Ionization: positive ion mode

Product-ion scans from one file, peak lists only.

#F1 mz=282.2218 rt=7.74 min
281.2142 2
282.2219 100

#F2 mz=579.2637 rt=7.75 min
421.1562 20
422.1598 5
423.1626 1
557.2818 15
558.2851 5
559.2882 1
579.2639 100

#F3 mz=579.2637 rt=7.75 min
381.1382 9
399.1485 100
425.1276 14
443.1386 9
579.2633 80

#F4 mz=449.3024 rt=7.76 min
90.9767 6
449.3027 100

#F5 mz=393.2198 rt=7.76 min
307.1354 9
309.1509 16
311.1664 17
327.1618 13
329.1773 100
347.1879 58
352.1933 35
370.2038 17
393.2232 7

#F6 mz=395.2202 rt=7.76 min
116.9720 13
173.0108 16
174.9901 27
189.0058 26
313.1670 29
331.1778 100
349.1885 77
354.1938 45
367.1988 23
372.2044 36

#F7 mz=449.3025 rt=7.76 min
90.9767 4
449.3027 100

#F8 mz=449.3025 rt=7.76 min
90.9768 5
449.3030 100

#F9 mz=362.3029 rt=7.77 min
362.3030 100

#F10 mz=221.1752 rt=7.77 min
81.0186 100
94.0264 90

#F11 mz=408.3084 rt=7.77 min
81.0186 67
94.0264 24
178.1203 11
206.1516 11
220.1674 12
221.1752 14
236.1622 72
250.1779 100
266.1727 30
362.3026 16

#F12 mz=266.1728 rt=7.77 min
220.1674 3
266.1728 100

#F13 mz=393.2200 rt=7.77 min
307.1352 9
309.1511 16
311.1664 16
327.1618 12
329.1775 100
347.1880 57
352.1934 31
365.1987 5
370.2038 16
393.2227 6

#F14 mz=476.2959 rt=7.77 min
476.2959 100

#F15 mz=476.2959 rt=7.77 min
81.0186 49
90.9768 43
94.0264 22
236.1624 87
250.1780 100
266.1728 40
362.3031 28
408.3086 47

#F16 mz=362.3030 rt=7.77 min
362.3029 100

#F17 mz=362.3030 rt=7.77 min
362.3030 100

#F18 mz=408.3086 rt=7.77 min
81.0186 74
94.0265 25
178.1206 11
206.1517 11
220.1675 13
221.1753 27
236.1623 65
250.1780 100
266.1729 31
362.3030 18

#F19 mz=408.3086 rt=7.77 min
81.0186 72
94.0264 23
178.1204 11
206.1518 12
220.1675 12
221.1752 29
236.1623 66
250.1779 100
266.1729 31
362.3029 20

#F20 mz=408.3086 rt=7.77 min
81.0186 65
94.0264 27
236.1622 77
250.1778 100
266.1728 35

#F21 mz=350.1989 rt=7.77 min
350.1988 100

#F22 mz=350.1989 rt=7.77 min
307.1440 51
350.1985 100

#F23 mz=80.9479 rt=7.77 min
80.9479 100
81.0699 70

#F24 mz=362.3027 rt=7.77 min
362.3027 100

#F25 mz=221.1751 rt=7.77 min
81.0185 100
94.0264 85

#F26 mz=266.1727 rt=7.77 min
220.1673 3
266.1728 100

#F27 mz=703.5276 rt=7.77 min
133.0625 2
293.2089 2
401.2662 2
402.2741 5
449.3023 4
685.5137 2
703.5281 100

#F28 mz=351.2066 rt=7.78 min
350.1989 30
351.2066 100

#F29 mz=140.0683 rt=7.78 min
80.9479 69
140.0683 100

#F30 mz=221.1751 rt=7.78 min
81.0185 100
94.0264 86

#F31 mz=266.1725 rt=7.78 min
220.1672 3
266.1725 100

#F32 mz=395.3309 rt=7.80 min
395.3310 100

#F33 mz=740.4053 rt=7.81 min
72.0809 5
221.0422 4
423.0968 66
468.1549 13
604.2799 18
740.4037 100

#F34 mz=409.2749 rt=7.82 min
81.0186 5
94.0264 2
105.0369 2
236.1620 3
237.1656 4
250.1777 4
251.1813 6
267.1761 2
363.3062 2
409.2744 100

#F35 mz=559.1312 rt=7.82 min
559.1313 100

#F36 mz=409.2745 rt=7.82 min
81.0186 2
105.0369 2
237.1654 2
250.1777 2
251.1813 2
409.2743 100

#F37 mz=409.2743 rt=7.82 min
409.2744 100

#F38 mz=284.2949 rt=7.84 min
284.2950 100

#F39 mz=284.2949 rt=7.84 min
88.0758 4
284.2951 100

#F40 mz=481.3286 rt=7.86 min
481.3286 100

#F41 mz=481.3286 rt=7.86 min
150.0653 2
481.3301 100

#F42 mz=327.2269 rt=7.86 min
98.9842 2
327.2270 100

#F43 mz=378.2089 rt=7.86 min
333.1513 8
335.1667 22
337.1824 100
353.1771 4
355.1929 87
378.2100 17

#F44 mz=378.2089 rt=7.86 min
335.1668 19
337.1824 94
355.1930 100
378.2100 19

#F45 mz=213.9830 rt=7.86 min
131.9299 43
149.9405 100

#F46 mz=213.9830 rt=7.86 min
131.9299 43
149.9405 100

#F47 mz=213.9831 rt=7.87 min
131.9300 40
149.9406 100

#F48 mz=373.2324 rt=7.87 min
217.0813 58
231.0969 48
327.2271 11
373.2340 100

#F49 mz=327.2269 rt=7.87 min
90.9767 100
172.9565 61
174.9535 17
174.9570 13
213.9830 36
226.9515 14
265.2527 56
283.2632 91
284.2665 19
327.2270 65

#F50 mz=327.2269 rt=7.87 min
98.9841 2
327.2268 100

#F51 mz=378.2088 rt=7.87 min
335.1668 19
337.1824 85
355.1930 100
378.2105 17

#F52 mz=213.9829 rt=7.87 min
131.9298 43
149.9404 100

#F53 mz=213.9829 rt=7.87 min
131.9298 44
149.9404 100

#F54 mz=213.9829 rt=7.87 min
131.9299 43
149.9405 100

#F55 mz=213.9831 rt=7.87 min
131.9300 41
149.9406 100

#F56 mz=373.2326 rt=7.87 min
90.9768 82
172.9566 24
265.2528 42
283.2634 71
327.2271 30
351.2146 30
351.2507 100
352.2542 20
352.3395 66
373.2326 31

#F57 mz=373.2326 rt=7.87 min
90.9767 4
217.0814 55
231.0970 47
327.2270 7
373.2340 100

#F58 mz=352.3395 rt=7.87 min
80.9480 18
172.9566 34
213.9831 20
226.9517 21
265.2528 59
283.2634 100
284.2666 19
327.2271 43
337.2350 13
352.3395 92

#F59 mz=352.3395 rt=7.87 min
59.0314 13
61.0106 9
73.0469 16
75.0261 24
77.0418 16
91.0574 24
93.0367 33
105.0731 11
329.3235 100
352.3379 73

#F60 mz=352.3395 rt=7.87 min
59.0314 18
73.0469 17
75.0262 26
77.0418 19
91.0575 31
93.0368 41
329.1780 21
329.3237 100
347.1888 14
352.3397 77
